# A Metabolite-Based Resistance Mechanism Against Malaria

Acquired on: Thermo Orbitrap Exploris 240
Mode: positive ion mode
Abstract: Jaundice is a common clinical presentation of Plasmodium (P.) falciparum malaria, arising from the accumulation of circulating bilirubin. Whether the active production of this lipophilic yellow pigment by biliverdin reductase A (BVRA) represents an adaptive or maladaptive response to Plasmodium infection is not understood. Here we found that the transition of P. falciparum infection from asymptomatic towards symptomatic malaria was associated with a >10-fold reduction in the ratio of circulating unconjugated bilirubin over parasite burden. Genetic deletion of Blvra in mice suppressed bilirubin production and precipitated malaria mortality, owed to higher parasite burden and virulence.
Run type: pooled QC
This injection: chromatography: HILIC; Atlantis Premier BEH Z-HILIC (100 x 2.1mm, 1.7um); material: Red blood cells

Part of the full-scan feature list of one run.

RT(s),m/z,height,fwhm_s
45,667.4781,1.3e5,5
45,366.3206,1.3e5,5
45,570.4566,1.3e5,6
45,406.2429,1.3e5,4
45,496.4202,1.2e5,6
45,689.4909,1.2e5,4
45,568.3864,1.1e5,5
45,354.3360,1.1e5,5
45,546.3735,1.1e5,5
45,289.2732,1.0e5,4
45,156.0765,1.0e5,5
45,579.9272,1.0e5,6
45,614.4824,1.0e5,5
45,433.1985,9.4e4,4
45,688.5193,9.1e4,4
45,470.3499,9.0e4,5
45,491.3735,8.7e4,5
45,420.3313,8.3e4,8
45,87.0551,8.1e4,3
45,540.4460,7.7e4,6
45,658.5087,7.4e4,6
45,282.2788,7.0e4,5
45,392.3366,6.9e4,4
45,712.0048,6.9e4,5
45,770.0473,6.9e4,5
45,584.4717,6.9e4,7
45,338.3411,6.3e4,6
45,410.3470,6.2e4,5
45,756.0308,6.1e4,3
45,732.5454,5.9e4,6
45,492.3627,5.7e4,5
46,131.0813,5.4e5,5
46,281.1379,5.0e5,5
46,488.2997,3.6e5,5
46,135.1166,3.3e5,5
46,292.1750,3.2e5,5
46,353.2083,2.7e5,5
46,308.2790,2.5e5,5
46,441.2070,2.1e5,5
46,485.2686,2.0e5,5
46,337.2342,2.0e5,5
46,400.3051,1.8e5,5
46,480.3343,1.7e5,5
46,457.2374,1.7e5,5
46,325.2004,1.5e5,5
46,135.0778,1.5e5,6
46,426.3056,1.5e5,4
46,359.1596,1.4e5,6
46,291.2526,1.3e5,4
46,364.1959,1.2e5,4
46,296.2580,1.2e5,4
46,305.2682,1.2e5,4
46,446.2528,1.2e5,4
46,364.3051,1.2e5,6
46,313.2367,1.1e5,5
46,484.3473,1.1e5,6
46,376.2857,1.1e5,3
46,356.2788,1.0e5,7
46,390.2115,1.0e5,3
46,499.2601,9.8e4,6
46,253.2158,9.5e4,4
46,418.2431,9.4e4,6
46,328.2479,9.4e4,4
46,298.2735,9.4e4,5
46,358.2945,9.4e4,5
46,485.2443,8.2e4,4
46,121.1010,7.9e4,4
46,309.2055,7.7e4,5
46,404.3361,7.5e4,5
46,389.1701,7.4e4,8
46,295.2261,7.2e4,5
46,585.2690,6.9e4,4
46,267.1716,6.7e4,6
46,327.0074,6.7e4,6
46,537.3785,6.2e4,4
46,502.2791,6.0e4,5
46,279.1950,5.9e4,4
46,435.2117,5.8e4,5
46,334.1854,5.3e4,6
47,209.1896,3.4e5,4
47,254.1019,3.3e5,6
47,294.2270,3.2e5,6
47,277.2005,2.6e5,5
47,119.0833,2.5e5,5
47,119.0853,2.3e5,5
47,500.3786,2.1e5,6
47,295.1172,1.7e5,4
47,171.1377,1.7e5,5
47,368.2635,1.7e5,7
47,397.2002,1.4e5,4
47,330.2634,1.2e5,5
47,338.2531,1.2e5,6
47,547.2178,1.1e5,6
47,276.2164,1.0e5,5
47,308.2062,1.0e5,4
47,267.1951,9.2e4,6
47,208.0965,8.6e4,5
47,225.1481,8.6e4,7
47,223.1689,7.6e4,6
47,280.2630,7.5e4,6
47,251.1639,6.7e4,7
47,321.2055,6.6e4,5
47,269.1743,6.3e4,4
47,255.1951,6.3e4,4
47,304.1749,5.9e4,9
47,213.1481,5.9e4,6
47,697.9524,5.6e4,6
48,545.2849,4.6e5,4
48,269.1281,3.5e5,6
48,293.1954,2.5e5,5
48,404.2060,2.4e5,5
48,625.1773,1.9e5,6
48,387.1795,1.5e5,5
48,178.0859,1.1e5,4
48,256.2267,1.1e5,5
48,237.1481,9.8e4,6
48,253.1794,8.2e4,5
48,382.2792,7.8e4,9
48,269.2108,7.7e4,4
48,302.2322,7.2e4,5
48,217.1617,6.8e4,4
48,225.1846,5.9e4,4
48,250.1646,5.3e4,4
49,442.3367,3.5e5,6
49,367.2683,1.9e5,5
49,310.2219,1.7e5,6
49,279.1797,1.3e5,4
49,255.1123,1.3e5,6
49,211.1689,1.3e5,5
49,181.1220,1.2e5,4
49,392.2174,1.1e5,5
49,480.2121,1.1e5,5
49,296.2062,9.2e4,7
49,233.1744,8.8e4,5
49,369.1414,8.4e4,5
49,624.1697,8.1e4,8
49,629.1727,7.7e4,5
49,198.1121,7.6e4,6
49,242.2111,7.4e4,4
49,223.1325,7.3e4,6
49,288.2528,7.2e4,15
49,354.2480,6.4e4,8
49,241.1430,6.1e4,7
49,205.1219,5.9e4,6
49,391.1859,5.3e4,5
49,249.1481,5.3e4,5
50,82.0649,3.9e5,9
50,235.1536,1.7e5,4
50,324.2375,1.4e5,4
50,182.1535,1.3e5,4
50,665.2440,1.3e5,6
50,244.1539,1.2e5,6
50,227.1273,1.1e5,6
50,101.0594,1.1e5,5
50,197.1532,1.1e5,4
50,239.1638,8.9e4,6
50,443.2322,8.6e4,6
50,179.1063,7.9e4,4
50,478.1963,7.2e4,6
50,267.1587,6.5e4,6
50,274.1645,5.7e4,5
50,330.2269,5.1e4,4
50,344.2425,5.1e4,5
51,214.1797,5.4e5,4
51,326.2530,5.0e5,4
51,207.1586,3.4e5,3
51,375.1543,2.7e5,8
51,152.0703,2.6e5,4
51,272.1124,2.2e5,4
51,194.0807,2.0e5,5
51,184.0964,1.7e5,5
51,249.1692,1.6e5,5
51,354.2843,1.5e5,4
51,224.1852,1.1e5,3
51,284.3306,8.8e4,5
51,167.1063,8.6e4,4
51,266.1958,7.2e4,4
51,370.2791,6.6e4,5
51,300.1801,5.1e4,4
52,226.1797,4.0e5,5
52,345.1438,3.7e5,6
52,377.1700,2.8e5,5
52,296.2425,2.5e5,4
52,191.1062,1.8e5,4
52,200.1641,1.7e5,5
52,299.1384,1.6e5,5
52,216.1954,1.4e5,6
52,289.1408,9.8e4,6
52,479.2043,7.9e4,6
52,268.2114,7.9e4,8
52,242.2838,7.1e4,6
52,211.1325,6.9e4,6
52,209.1168,6.4e4,5
52,115.0751,5.5e4,6
53,317.1126,4.7e5,4
53,172.1329,4.0e5,7
53,242.1019,3.1e5,6
53,130.1224,3.0e5,4
53,209.0933,2.7e5,4
53,295.2110,2.7e5,4
